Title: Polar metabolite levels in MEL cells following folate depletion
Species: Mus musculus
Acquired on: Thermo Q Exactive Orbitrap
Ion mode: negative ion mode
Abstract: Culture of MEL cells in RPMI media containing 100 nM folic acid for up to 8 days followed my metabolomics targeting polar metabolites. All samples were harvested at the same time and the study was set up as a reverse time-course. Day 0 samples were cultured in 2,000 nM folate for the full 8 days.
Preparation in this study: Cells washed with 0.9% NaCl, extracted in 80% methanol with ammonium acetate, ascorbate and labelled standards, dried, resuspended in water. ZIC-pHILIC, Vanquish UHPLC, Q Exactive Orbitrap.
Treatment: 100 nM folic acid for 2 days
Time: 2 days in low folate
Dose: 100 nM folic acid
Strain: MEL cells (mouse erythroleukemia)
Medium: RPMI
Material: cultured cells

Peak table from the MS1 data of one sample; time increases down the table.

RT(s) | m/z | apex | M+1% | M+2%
120 | 201.023 | 8.0e4 | - | -
120 | 301.203 | 5.3e4 | - | -
121 | 177.093 | 1.6e5 | - | -
121 | 94.978 | 8.5e4 | - | -
121 | 230.997 | 6.7e4 | - | -
121 | 958.525 | 6.0e4 | 61 | -
121 | 170.119 | 4.9e4 | - | -
121 | 148.026 | 4.3e4 | - | -
123 | 283.192 | 3.2e5 | 16 | -
123 | 301.158 | 2.4e5 | 21 | -
123 | 211.098 | 1.2e5 | - | -
123 | 169.124 | 1.2e5 | - | -
123 | 199.044 | 1.2e5 | - | -
123 | 178.067 | 1.0e5 | - | -
123 | 214.182 | 8.8e4 | - | -
123 | 91.040 | 3.8e4 | - | -
124 | 240.161 | 3.6e5 | - | -
124 | 89.043 | 1.9e5 | - | -
124 | 425.233 | 1.2e5 | - | -
124 | 238.109 | 8.4e4 | - | -
124 | 167.108 | 8.3e4 | - | -
124 | 500.264 | 5.4e4 | - | -
126 | 151.113 | 4.7e5 | - | -
126 | 239.093 | 2.9e5 | - | -
126 | 141.093 | 2.7e5 | - | -
126 | 303.139 | 1.9e5 | - | -
126 | 291.182 | 1.5e5 | - | -
126 | 331.141 | 1.3e5 | - | -
126 | 277.157 | 1.0e5 | - | -
126 | 256.102 | 8.4e4 | - | -
126 | 145.124 | 7.5e4 | - | -
126 | 139.077 | 7.3e4 | - | -
126 | 298.276 | 5.6e4 | - | -
126 | 185.098 | 5.1e4 | - | -
126 | 351.035 | 5.1e4 | - | -
126 | 369.222 | 5.0e4 | - | -
126 | 335.224 | 4.4e4 | - | -
127 | 185.119 | 1.1e5 | - | -
127 | 213.114 | 9.6e4 | - | -
127 | 188.076 | 8.6e4 | - | -
127 | 269.176 | 8.3e4 | - | -
129 | 524.245 | 1.2e5 | - | -
129 | 263.635 | 5.1e4 | - | -
130 | 171.103 | 4.4e5 | - | -
130 | 228.161 | 3.7e5 | - | -
130 | 243.172 | 3.2e5 | - | -
130 | 281.161 | 1.8e5 | - | -
130 | 215.111 | 1.6e5 | - | -
130 | 262.627 | 1.3e5 | 39 | -
130 | 285.127 | 1.1e5 | - | -
130 | 201.114 | 1.0e5 | - | -
130 | 339.140 | 9.9e4 | - | -
130 | 526.261 | 9.7e4 | - | -
130 | 514.675 | 8.7e4 | - | -
130 | 106.041 | 8.0e4 | - | -
130 | 159.085 | 7.8e4 | - | -
130 | 163.077 | 7.7e4 | - | -
130 | 183.005 | 6.6e4 | - | -
130 | 165.093 | 6.1e4 | - | -
130 | 170.029 | 5.8e4 | - | -
130 | 229.109 | 5.4e4 | - | -
130 | 152.072 | 4.9e4 | - | -
130 | 380.258 | 4.8e4 | - | -
130 | 181.088 | 4.7e4 | - | -
130 | 245.140 | 4.2e4 | - | -
130 | 204.089 | 3.9e4 | - | -
131 | 179.035 | 5.7e5 | - | -
131 | 157.087 | 5.5e5 | - | -
131 | 111.045 | 4.6e5 | - | -
131 | 207.013 | 4.6e5 | - | -
131 | 344.037 | 4.5e5 | 24 | -
131 | 127.077 | 3.2e5 | - | -
131 | 214.145 | 2.3e5 | - | -
131 | 183.103 | 2.2e5 | - | -
131 | 145.087 | 2.0e5 | - | -
131 | 237.077 | 1.9e5 | - | -
131 | 229.156 | 1.9e5 | - | -
131 | 159.103 | 1.8e5 | - | -
131 | 173.119 | 1.7e5 | - | -
131 | 169.088 | 1.5e5 | - | -
131 | 487.651 | 1.5e5 | 42 | -
131 | 227.093 | 1.3e5 | - | -
131 | 376.227 | 1.3e5 | - | -
131 | 192.043 | 1.2e5 | - | -
131 | 501.667 | 1.2e5 | - | -
131 | 199.098 | 1.1e5 | - | -
131 | 500.659 | 1.1e5 | - | -
131 | 152.535 | 1.1e5 | - | -
131 | 243.088 | 1.0e5 | - | -
131 | 215.093 | 9.7e4 | - | -
131 | 372.158 | 9.3e4 | - | -
131 | 135.046 | 8.4e4 | - | -
131 | 175.098 | 8.1e4 | - | -
131 | 243.124 | 7.6e4 | - | -
131 | 306.077 | 7.6e4 | - | -
131 | 213.078 | 7.2e4 | - | -
131 | 78.959 | 6.9e4 | - | -
131 | 338.133 | 6.4e4 | - | -
131 | 255.161 | 6.2e4 | - | -
131 | 197.082 | 6.2e4 | - | -
131 | 173.082 | 6.1e4 | - | -
131 | 244.120 | 5.8e4 | - | -
131 | 217.109 | 5.0e4 | - | -
131 | 167.072 | 4.9e4 | - | -
131 | 257.140 | 4.3e4 | - | -
131 | 257.104 | 3.2e4 | - | -
133 | 241.145 | 4.8e5 | - | -
133 | 237.134 | 4.5e5 | - | -
133 | 216.071 | 2.3e5 | - | -
133 | 236.093 | 2.2e5 | - | -
133 | 314.173 | 1.8e5 | - | -
133 | 149.061 | 1.8e5 | - | -
133 | 381.125 | 1.6e5 | - | -
133 | 261.125 | 1.2e5 | - | -
133 | 261.135 | 1.0e5 | - | -
133 | 194.083 | 7.0e4 | - | -
133 | 140.072 | 4.3e4 | - | -
134 | 243.136 | 7.6e4 | - | -
134 | 201.077 | 6.7e4 | - | -
134 | 175.062 | 4.1e4 | - | -
136 | 448.214 | 7.6e4 | - | -
136 | 460.178 | 3.9e4 | - | -
136 | 223.603 | 3.7e4 | - | -
136 | 817.548 | 3.7e4 | - | -
136 | 228.016 | 3.5e4 | - | -
137 | 244.014 | 3.8e4 | - | -
137 | 196.011 | 3.0e4 | - | -
139 | 193.109 | 7.0e4 | - | -
139 | 146.025 | 6.6e4 | - | -
139 | 182.046 | 3.0e4 | - | -
140 | 129.051 | 7.3e4 | - | -
140 | 144.046 | 3.4e4 | - | -
140 | 125.900 | 3.1e4 | - | -
142 | 129.061 | 8.1e4 | - | -
142 | 129.060 | 7.5e4 | - | -
142 | 93.035 | 7.0e4 | - | -
142 | 120.973 | 5.5e4 | - | -
142 | 199.062 | 4.9e4 | - | -
142 | 197.050 | 3.4e4 | - | -
143 | 105.056 | 2.9e4 | - | -
145 | 959.027 | 4.3e4 | - | -
145 | 129.062 | 3.3e4 | - | -
145 | 170.102 | 3.2e4 | - | -
145 | 125.900 | 3.1e4 | - | -
145 | 281.177 | 2.9e4 | - | -
145 | 86.025 | 2.7e4 | - | -
145 | 154.015 | 2.7e4 | - | -
145 | 831.600 | 2.6e4 | - | -
146 | 203.003 | 2.4e5 | - | -
146 | 189.078 | 3.1e4 | - | -
146 | 146.046 | 3.0e4 | - | -
146 | 225.161 | 2.9e4 | - | -
146 | 180.016 | 2.7e4 | - | -
147 | 199.008 | 1.6e5 | - | -
147 | 113.061 | 5.7e4 | - | -
147 | 834.627 | 4.2e4 | - | -
147 | 166.015 | 3.5e4 | - | -
147 | 849.609 | 3.4e4 | - | -
149 | 128.072 | 3.7e4 | - | -
149 | 78.959 | 2.8e4 | - | -
149 | 279.125 | 2.7e4 | - | -
150 | 168.031 | 4.7e4 | - | -
150 | 795.560 | 3.2e4 | - | -
150 | 242.008 | 2.9e4 | - | -
152 | 151.040 | 2.7e5 | 10 | -
152 | 138.020 | 1.1e5 | - | -
152 | 172.992 | 1.1e5 | - | -
152 | 174.017 | 9.5e4 | - | -
152 | 179.012 | 8.1e4 | - | -
152 | 206.083 | 7.2e4 | - | -
152 | 202.055 | 6.2e4 | - | -
152 | 247.065 | 4.0e4 | - | -
152 | 138.056 | 2.6e4 | - | -
153 | 137.025 | 7.3e4 | - | -
153 | 454.319 | 6.6e4 | - | -
153 | 164.036 | 4.2e4 | - | -
153 | 180.034 | 3.9e4 | - | -
153 | 148.026 | 3.8e4 | - | -
153 | 181.088 | 3.0e4 | - | -
153 | 179.057 | 3.0e4 | - | -
155 | 171.013 | 5.0e5 | 8 | -
155 | 134.007 | 1.9e5 | - | -
155 | 114.936 | 8.4e4 | - | -
156 | 232.925 | 1.6e5 | - | -
156 | 92.022 | 1.5e5 | - | -
156 | 74.991 | 1.2e5 | - | -
156 | 187.062 | 6.0e4 | - | -
156 | 174.955 | 4.5e4 | - | -
156 | 93.002 | 3.7e4 | - | -
156 | 127.052 | 3.6e4 | - | -
156 | 207.140 | 3.4e4 | - | -
156 | 250.037 | 2.9e4 | - | -
159 | 131.072 | 2.5e5 | - | -
159 | 228.994 | 3.1e4 | - | -
159 | 183.067 | 3.0e4 | - | -
159 | 203.093 | 2.7e4 | - | -
161 | 159.030 | 7.9e4 | - | -
161 | 355.066 | 6.4e4 | - | -
161 | 241.073 | 5.4e4 | - | -
161 | 245.104 | 4.6e4 | - | -
161 | 273.066 | 2.6e4 | - | -
162 | 165.056 | 3.3e4 | - | -
162 | 481.248 | 2.9e4 | - | -
162 | 395.391 | 2.6e4 | - | -
163 | 172.098 | 6.4e4 | - | -
163 | 210.049 | 3.4e4 | - | -
165 | 371.061 | 5.1e5 | 22 | -
165 | 181.992 | 2.4e5 | - | -
165 | 206.013 | 8.9e4 | - | -
165 | 192.067 | 5.6e4 | - | -
165 | 142.051 | 5.6e4 | - | -
165 | 148.041 | 3.0e4 | - | -
166 | 289.094 | 1.9e5 | 14 | -
166 | 296.083 | 9.0e4 | - | -
166 | 229.072 | 4.2e4 | - | -
166 | 293.152 | 3.9e4 | - | -
166 | 173.046 | 3.8e4 | - | -
166 | 873.677 | 3.6e4 | - | -
166 | 129.039 | 3.1e4 | - | -
168 | 154.015 | 3.2e4 | - | -
168 | 129.067 | 2.6e4 | - | -
169 | 171.067 | 2.2e5 | 10 | -
169 | 72.009 | 1.0e5 | - | -
169 | 240.029 | 7.5e4 | - | -
169 | 160.044 | 6.4e4 | - | -
169 | 154.960 | 3.5e4 | - | -
171 | 84.009 | 5.0e5 | - | -
171 | 233.104 | 2.7e5 | 13 | -
171 | 220.066 | 1.2e5 | - | -
171 | 267.048 | 7.4e4 | - | -
171 | 102.020 | 5.8e4 | - | -
171 | 211.062 | 5.3e4 | - | -
171 | 205.055 | 5.1e4 | - | -
171 | 254.068 | 3.3e4 | - | -
171 | 176.029 | 3.0e4 | - | -
171 | 112.004 | 3.0e4 | - | -
171 | 352.090 | 3.0e4 | - | -
171 | 892.578 | 2.8e4 | - | -
171 | 126.020 | 2.7e4 | - | -
171 | 242.026 | 2.7e4 | - | -
171 | 192.104 | 2.6e4 | - | -
172 | 275.169 | 2.9e4 | - | -
172 | 339.328 | 2.7e4 | - | -
172 | 174.041 | 2.6e4 | - | -
174 | 141.020 | 6.0e4 | - | -
174 | 128.018 | 5.6e4 | - | -
175 | 96.978 | 4.0e5 | - | -
175 | 250.948 | 6.4e4 | - | -
175 | 460.332 | 3.3e4 | - | -
175 | 297.172 | 2.8e4 | - | -
175 | 138.056 | 2.7e4 | - | -
175 | 72.993 | 2.6e4 | - | -
177 | 188.987 | 1.0e5 | - | -
177 | 185.046 | 3.5e4 | - | -
177 | 223.135 | 3.2e4 | - | -
177 | 211.135 | 3.0e4 | - | -
178 | 126.002 | 7.1e4 | - | -
178 | 137.987 | 4.2e4 | - | -
178 | 381.233 | 2.6e4 | - | -
178 | 381.205 | 2.6e4 | - | -
178 | 327.192 | 2.5e4 | - | -
180 | 188.093 | 7.8e4 | - | -
180 | 235.109 | 3.5e4 | - | -
180 | 235.954 | 2.6e4 | - | -
181 | 122.033 | 5.4e5 | 7 | -
181 | 185.040 | 1.8e5 | - | -
181 | 133.087 | 8.9e4 | - | -
181 | 157.051 | 8.1e4 | - | -
181 | 108.996 | 3.7e4 | - | -
182 | 190.055 | 4.4e5 | 8 | -
182 | 273.092 | 1.4e5 | 15 | -
182 | 227.129 | 6.7e4 | - | -
182 | 223.603 | 4.9e4 | - | -
182 | 257.079 | 4.5e4 | - | -
182 | 85.066 | 4.3e4 | - | -
182 | 460.177 | 3.4e4 | - | -
184 | 125.036 | 9.1e4 | - | -
184 | 292.047 | 3.5e4 | - | -
184 | 99.045 | 3.1e4 | - | -
184 | 154.037 | 2.8e4 | - | -
184 | 241.182 | 2.7e4 | - | -
184 | 165.079 | 2.6e4 | - | -
185 | 448.214 | 5.8e4 | - | -
185 | 149.028 | 5.6e4 | - | -
185 | 152.535 | 4.4e4 | - | -
185 | 100.946 | 3.5e4 | - | -
185 | 133.992 | 3.4e4 | - | -
185 | 313.130 | 3.3e4 | - | -
185 | 300.136 | 2.7e4 | - | -
187 | 98.949 | 7.2e4 | - | -
187 | 145.984 | 3.0e4 | - | -
187 | 166.015 | 2.6e4 | - | -
188 | 158.083 | 8.5e4 | - | -
188 | 356.173 | 5.0e4 | - | -
188 | 105.056 | 4.5e4 | - | -
188 | 250.146 | 3.0e4 | - | -
188 | 165.997 | 2.9e4 | - | -
188 | 215.013 | 2.6e4 | - | -
190 | 127.030 | 2.3e5 | - | -
190 | 375.032 | 1.3e5 | - | -
190 | 186.114 | 1.1e5 | - | -
190 | 168.078 | 3.0e4 | - | -
190 | 179.057 | 2.8e4 | - | -
191 | 122.968 | 5.0e5 | - | -
191 | 161.046 | 3.9e5 | - | -
191 | 85.005 | 3.7e4 | - | -
191 | 148.953 | 2.6e4 | - | -
191 | 263.166 | 2.5e4 | - | -
193 | 205.036 | 3.6e5 | - | -
193 | 317.115 | 4.2e4 | - | -
193 | 395.391 | 3.1e4 | - | -
193 | 78.967 | 2.8e4 | - | -
194 | 176.021 | 2.1e5 | 23 | -
194 | 131.035 | 1.4e5 | - | -
194 | 201.125 | 5.6e4 | - | -
194 | 272.884 | 3.0e4 | - | -
196 | 127.030 | 3.9e5 | - | -
197 | 146.028 | 7.0e4 | - | -
197 | 118.958 | 6.9e4 | - | -
198 | 176.039 | 4.6e5 | 8 | -
198 | 261.125 | 2.8e4 | - | -
198 | 101.989 | 2.7e4 | - | -
200 | 130.015 | 2.5e5 | - | -
200 | 229.039 | 5.3e4 | - | -
200 | 220.888 | 4.0e4 | - | -
200 | 206.039 | 3.3e4 | - | -
201 | 88.988 | 1.0e5 | - | -
201 | 126.056 | 4.7e4 | - | -
201 | 189.077 | 3.5e4 | - | -
201 | 174.013 | 3.1e4 | - | -
201 | 164.036 | 2.9e4 | - | -
201 | 280.904 | 2.8e4 | - | -
201 | 237.150 | 2.7e4 | - | -
203 | 122.968 | 5.3e5 | - | -
203 | 257.031 | 1.5e5 | - | -
203 | 182.989 | 4.4e4 | - | -
203 | 311.296 | 4.0e4 | - | -
203 | 103.040 | 2.9e4 | - | -
204 | 130.932 | 1.2e5 | - | -
204 | 197.958 | 4.5e4 | - | -
204 | 257.925 | 2.8e4 | - | -
204 | 124.052 | 2.7e4 | - | -
206 | 117.056 | 3.8e5 | - | -
206 | 238.073 | 6.3e4 | - | -
206 | 132.930 | 6.0e4 | - | -
206 | 152.987 | 5.6e4 | - | -
206 | 192.103 | 3.2e4 | - | -
207 | 114.936 | 1.4e5 | - | -
207 | 174.023 | 4.8e4 | - | -
207 | 169.000 | 4.7e4 | - | -
207 | 111.045 | 2.8e4 | - | -
209 | 232.925 | 2.5e5 | - | -
209 | 392.121 | 1.1e5 | - | -
209 | 370.870 | 4.3e4 | - | -
209 | 276.019 | 4.2e4 | - | -
209 | 162.013 | 3.5e4 | - | -
209 | 118.023 | 2.7e4 | - | -
210 | 220.029 | 1.4e5 | - | -
210 | 123.057 | 4.9e4 | - | -
212 | 145.051 | 1.3e5 | - | -
212 | 132.868 | 5.0e4 | - | -
212 | 183.067 | 4.0e4 | - | -
212 | 234.151 | 3.3e4 | - | -
212 | 208.066 | 3.1e4 | - | -
212 | 200.942 | 3.1e4 | - | -
212 | 434.198 | 2.8e4 | - | -
212 | 216.595 | 2.6e4 | - | -
212 | 220.084 | 2.5e4 | - | -
213 | 122.968 | 5.6e5 | - | -
213 | 321.114 | 3.5e4 | - | -
213 | 156.952 | 3.3e4 | - | -
213 | 135.057 | 3.1e4 | - | -
213 | 264.048 | 3.1e4 | - | -
213 | 327.191 | 3.0e4 | - | -
213 | 129.025 | 2.9e4 | - | -
213 | 126.020 | 2.8e4 | - | -
215 | 116.929 | 4.3e5 | - | -
215 | 255.089 | 3.6e5 | 13 | -
215 | 281.090 | 1.5e5 | - | -
215 | 113.036 | 6.5e4 | - | -
215 | 125.900 | 3.9e4 | - | -
215 | 265.024 | 3.1e4 | - | -
215 | 112.017 | 2.5e4 | - | -
216 | 128.036 | 4.3e5 | - | -
216 | 96.978 | 4.3e5 | - | -
216 | 98.025 | 2.4e5 | - | -
216 | 249.050 | 1.7e5 | - | -
216 | 265.042 | 1.2e5 | - | -
216 | 311.051 | 8.9e4 | - | -
216 | 204.034 | 7.5e4 | - | -
216 | 143.035 | 7.0e4 | - | -
216 | 212.166 | 2.8e4 | - | -
216 | 401.085 | 2.8e4 | - | -
216 | 134.865 | 2.8e4 | - | -
218 | 290.064 | 4.5e5 | - | -
218 | 263.045 | 2.9e5 | - | -
218 | 177.093 | 3.4e4 | - | -
218 | 174.078 | 3.3e4 | - | -
218 | 212.021 | 3.3e4 | - | -
218 | 293.040 | 3.0e4 | - | -
